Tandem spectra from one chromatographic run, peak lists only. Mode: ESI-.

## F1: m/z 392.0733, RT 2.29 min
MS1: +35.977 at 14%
strong (>30%): 302.0251 301.0228 300.0276 285.9934
medium (5-30%): 377.8674 376.0444 304.0039 284.9916 283.9953 282.9962 269.9625 234.1867 211.9733 210.9735 209.9765 208.9757
weak (<5%): 87.1176 86.9744

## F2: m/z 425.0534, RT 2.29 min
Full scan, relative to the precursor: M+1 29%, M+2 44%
strong (>30%): 392.6602 289.6977 151.9920 128.8525 120.0480 71.0945 63.8952

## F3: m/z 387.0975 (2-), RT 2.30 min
strong (>30%): 297.0466 165.0405 149.0087
medium (5-30%): 264.9850 209.5885 186.4142 92.3790 89.0414 74.5106 60.8242 58.5111 55.0080 52.4142

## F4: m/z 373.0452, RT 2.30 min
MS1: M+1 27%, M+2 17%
strong (>30%): 373.0453 357.0143 282.9953 91.0207
medium (5-30%): 358.9939 266.9633 225.0072 92.9998 89.0412 74.9893
weak (<5%): 340.9829 322.9382 301.0084 223.0280 208.9753 150.9879 149.0083 147.8868 59.0125

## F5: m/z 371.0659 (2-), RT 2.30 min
strong (>30%): 223.0279 149.0085 89.0414
medium (5-30%): 227.7679 209.3021 125.9054 123.0783 120.1172 81.1910 65.9771 54.1297 50.9251 50.1324

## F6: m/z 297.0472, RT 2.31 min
strong (>30%): 297.0474 264.9844 149.0085
medium (5-30%): 282.9964 281.0151
weak (<5%): 223.0287 129.9779 71.8758

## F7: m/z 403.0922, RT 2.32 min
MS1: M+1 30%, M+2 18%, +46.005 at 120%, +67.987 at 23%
strong (>30%): 313.0424 264.9849
medium (5-30%): 387.0610 299.0268 297.0109 282.9947 281.0159 165.0037 89.0415
weak (<5%): 202.7780 181.9300

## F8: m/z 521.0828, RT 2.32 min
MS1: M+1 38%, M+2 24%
strong (>30%): 521.0827 431.0357 340.9833 89.0412
medium (5-30%): 257.8162 214.1124 118.0152

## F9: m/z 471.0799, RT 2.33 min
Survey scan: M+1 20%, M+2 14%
strong (>30%): 299.0267 282.9950
medium (5-30%): 411.0477 389.0776 373.0460 357.0156 208.9763 100.0480 66.9402 62.0591

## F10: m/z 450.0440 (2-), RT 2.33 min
strong (>30%): 450.0437 359.9910 343.9633 300.0269 299.0269 283.9959 269.9423 268.9434
medium (5-30%): 390.0794 378.0059 358.9951 342.9620 341.9868 282.9951 267.9667 248.5988 209.9751 208.9758 153.7820 110.9846 89.0413 61.2586 51.5603

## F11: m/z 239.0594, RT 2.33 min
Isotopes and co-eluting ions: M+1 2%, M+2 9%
strong (>30%): 223.0280
medium (5-30%): 91.0207
weak (<5%): 74.9893

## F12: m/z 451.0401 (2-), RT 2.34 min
strong (>30%): 451.0417 360.9925 344.9606 301.0243 270.9412 268.9431
medium (5-30%): 435.0115 425.6385 379.0001 362.9681 358.9969 343.9606 309.5698 300.0280 299.0263 284.9949 282.9962 279.5443 269.9430 245.9178 245.5638 225.6837 210.9729 174.0615 151.1816 93.2156 89.0415 64.4613 62.5889 62.4201 58.7649 56.5265 56.3570

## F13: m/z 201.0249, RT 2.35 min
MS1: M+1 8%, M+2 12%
strong (>30%): 59.0124
medium (5-30%): 201.0250 159.0141 157.0351

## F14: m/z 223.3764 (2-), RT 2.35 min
strong (>30%): 206.9968 149.0082 93.0000 74.9893
medium (5-30%): 241.0389 207.9974

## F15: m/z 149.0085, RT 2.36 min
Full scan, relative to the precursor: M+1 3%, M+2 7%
strong (>30%): 149.0085
medium (5-30%): 74.9893
weak (<5%): 92.9999 59.9656

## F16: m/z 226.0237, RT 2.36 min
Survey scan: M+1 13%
strong (>30%): 226.0258
medium (5-30%): 150.0083 92.9997
weak (<5%): 209.9769 166.0401 149.0083 93.9995 74.9894

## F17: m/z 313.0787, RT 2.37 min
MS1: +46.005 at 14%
strong (>30%): 223.0281 91.0207
medium (5-30%): 297.0469 92.9999 89.0415 74.9892
weak (<5%): 223.0071

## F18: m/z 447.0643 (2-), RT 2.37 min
strong (>30%): 225.0075 223.0284
medium (5-30%): 413.8488 373.8935 357.0152 243.0195 208.9752 193.2699 193.1936 190.7213 105.7832
weak (<5%): 142.4714 116.0755 104.2786 86.7265 80.5985 79.5613 65.7971 62.4659 54.4019 51.1815

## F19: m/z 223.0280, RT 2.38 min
strong (>30%): 223.0280
medium (5-30%): 74.9893
weak (<5%): 206.9967 149.0084 92.9999

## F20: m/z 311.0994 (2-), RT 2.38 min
strong (>30%): 311.0992 89.0414
medium (5-30%): 279.0366 223.0284 221.0491 174.6337 149.0091
weak (<5%): 74.8257 68.5434 64.7275

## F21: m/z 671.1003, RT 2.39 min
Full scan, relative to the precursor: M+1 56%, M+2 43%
strong (>30%): 490.9993
medium (5-30%): 611.2975 474.0523 108.9161

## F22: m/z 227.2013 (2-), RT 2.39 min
strong (>30%): 227.2014
medium (5-30%): 249.2798 210.9730 208.9754 190.0840 170.0678 117.6199 105.4841 70.7206
weak (<5%): 112.3555 76.0264 68.8588 67.0972 61.2123 53.1695

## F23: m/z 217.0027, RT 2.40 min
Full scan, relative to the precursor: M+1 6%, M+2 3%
strong (>30%): 174.9915 59.0124
medium (5-30%): 217.0020 132.9809
weak (<5%): 115.8846 62.9706

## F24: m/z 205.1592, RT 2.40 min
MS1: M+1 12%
strong (>30%): 205.1593
weak (<5%): 150.4370 112.5507 99.9569 92.1553 79.1320 66.7679

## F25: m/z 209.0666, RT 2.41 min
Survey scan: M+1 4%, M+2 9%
strong (>30%): 149.0085
medium (5-30%): 167.0197
weak (<5%): 205.2525 150.9877 107.0595 93.0001 80.0490

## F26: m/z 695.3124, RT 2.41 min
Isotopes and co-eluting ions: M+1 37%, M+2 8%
strong (>30%): 59.0124
medium (5-30%): 563.7365 398.9133 297.1846 234.9879 122.1064 89.1141 73.0005 51.9062

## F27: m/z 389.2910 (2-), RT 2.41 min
strong (>30%): 299.0265 282.9952 208.9758
medium (5-30%): 373.0441 301.0058 266.9635
weak (<5%): 317.0364 300.0269 283.9953 59.0124

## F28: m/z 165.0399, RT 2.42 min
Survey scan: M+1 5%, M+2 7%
strong (>30%): 149.0085
medium (5-30%): 165.0399 92.9999 74.9893
weak (<5%): 91.0207

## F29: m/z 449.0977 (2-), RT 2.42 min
strong (>30%): 377.0058 358.9914 342.9625 299.0262 282.9946 268.9431
medium (5-30%): 416.9829 383.9388 340.9828 266.9642 247.1625 234.8518 227.0040 226.0083 225.0072 223.0289 208.9756 141.4017 92.1541 89.0415 81.8032

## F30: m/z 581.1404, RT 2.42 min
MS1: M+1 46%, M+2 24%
strong (>30%): 223.0278 165.0401 91.0206
medium (5-30%): 461.1942 395.8974 61.9119

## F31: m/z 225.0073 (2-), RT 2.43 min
strong (>30%): 243.0363 208.9939 208.9750 151.0050 149.0085 93.0001 76.9861 74.9893
medium (5-30%): 94.9965 92.1553

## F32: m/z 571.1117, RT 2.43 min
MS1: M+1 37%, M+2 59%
strong (>30%): 526.0554 176.0674 173.1608 122.1937 107.4327 102.1752 85.4537 81.3306 78.7869 68.4046

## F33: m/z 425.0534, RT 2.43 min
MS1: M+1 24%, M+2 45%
strong (>30%): 257.3632 241.2958 135.8642 129.7952 116.1650 74.1390 71.3813 56.9027 54.1172

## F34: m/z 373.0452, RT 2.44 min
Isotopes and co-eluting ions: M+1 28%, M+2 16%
strong (>30%): 373.0455 282.9953
medium (5-30%): 358.9933 357.0139 266.9641 225.0063 91.0207 89.0413
weak (<5%): 301.0070 225.0259 223.0293 149.0086 74.9894

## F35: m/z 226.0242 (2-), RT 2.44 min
strong (>30%): 226.0258
weak (<5%): 244.0367 222.1246 209.9956 209.9753 152.0053 151.0047 150.0080 134.8132 94.9966 93.9993 92.9999 82.4206 76.9862 75.9888 74.9893 68.9589

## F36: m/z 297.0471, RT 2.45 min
strong (>30%): 297.0473 264.9846 149.0086
medium (5-30%): 281.0164
weak (<5%): 282.9953 273.7366 223.0284 137.8248 113.0942 99.1269 93.0000 74.9893

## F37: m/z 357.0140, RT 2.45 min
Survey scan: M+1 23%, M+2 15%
strong (>30%): 357.0133 297.0478
medium (5-30%): 149.0093 148.8878 143.0312

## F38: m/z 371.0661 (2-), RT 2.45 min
strong (>30%): 223.0279 149.0083 89.0415
medium (5-30%): 138.3814 111.3727 92.1972 73.4045 58.3150
weak (<5%): 76.5152

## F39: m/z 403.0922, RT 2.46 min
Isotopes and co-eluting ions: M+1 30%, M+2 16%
strong (>30%): 313.0425 264.9846
medium (5-30%): 387.0611 299.0270 297.0100 282.9958 281.0154 89.0414
weak (<5%): 403.0919 339.0041 315.0201 301.0055 280.9841 266.9993 222.9919 208.9764 165.0037

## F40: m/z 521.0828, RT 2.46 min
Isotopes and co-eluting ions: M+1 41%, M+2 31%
strong (>30%): 521.0842 431.0322 340.9844 89.0416
medium (5-30%): 282.9945 149.0092 73.0368 59.0122

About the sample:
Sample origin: Homo sapiens
Mass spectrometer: Thermo Scientific Q Exactive Orbitrap
Study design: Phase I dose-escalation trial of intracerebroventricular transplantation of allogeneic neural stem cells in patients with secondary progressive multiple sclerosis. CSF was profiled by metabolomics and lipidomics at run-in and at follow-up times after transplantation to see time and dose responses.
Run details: material: cerebrospinal fluid; time: run-in end (before transplantation); clinical group: secondary progressive multiple sclerosis; method: lipidomics negative mode; treatment: intracerebroventricular transplantation of allogeneic neural stem cells
Dataset: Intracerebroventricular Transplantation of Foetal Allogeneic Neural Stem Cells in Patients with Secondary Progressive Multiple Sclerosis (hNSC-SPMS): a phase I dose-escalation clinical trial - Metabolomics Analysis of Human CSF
